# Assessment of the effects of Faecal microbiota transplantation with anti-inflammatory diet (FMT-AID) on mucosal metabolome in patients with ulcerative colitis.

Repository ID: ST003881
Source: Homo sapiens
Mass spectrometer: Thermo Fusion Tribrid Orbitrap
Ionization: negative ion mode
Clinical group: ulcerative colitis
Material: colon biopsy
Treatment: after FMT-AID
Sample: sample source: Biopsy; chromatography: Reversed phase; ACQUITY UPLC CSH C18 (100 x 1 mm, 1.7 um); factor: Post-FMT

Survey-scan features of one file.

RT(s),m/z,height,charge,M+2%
253,378.919,2.4e4,-,-
253,371.901,2.3e4,-,-
253,467.091,2.0e4,-,-
253,460.108,1.8e4,-,-
253,309.109,1.7e4,-,-
253,361.173,1.6e4,-,-
253,98.025,1.5e4,-,-
253,229.874,1.5e4,-,-
253,101.941,1.4e4,-,-
253,289.885,1.3e4,-,-
253,151.023,1.3e4,-,-
253,550.109,1.2e4,-,-
253,375.878,1.2e4,-,-
253,104.021,1.2e4,-,-
253,212.998,1.2e4,-,-
253,175.061,1.1e4,-,-
253,241.892,1.1e4,-,-
253,258.916,1.1e4,-,-
253,233.947,1.1e4,-,-
253,440.889,1.0e4,-,-
253,322.887,1.0e4,-,-
253,286.908,9.9e3,-,-
253,303.067,9.6e3,-,-
253,237.930,9.1e3,-,-
253,418.980,9.0e3,-,-
253,343.048,8.7e3,-,-
253,359.871,8.7e3,-,-
253,328.904,8.2e3,-,-
253,262.912,8.1e3,-,-
253,403.879,6.8e3,-,-
253,495.185,6.6e3,-,-
253,421.884,6.3e3,-,-
255,331.163,8.8e4,1,-
255,181.037,1.7e4,-,-
255,275.880,1.6e4,-,-
255,328.045,1.4e4,-,-
255,446.906,1.2e4,-,-
255,292.130,1.2e4,-,-
255,332.147,9.0e3,-,-
255,227.894,8.4e3,-,-
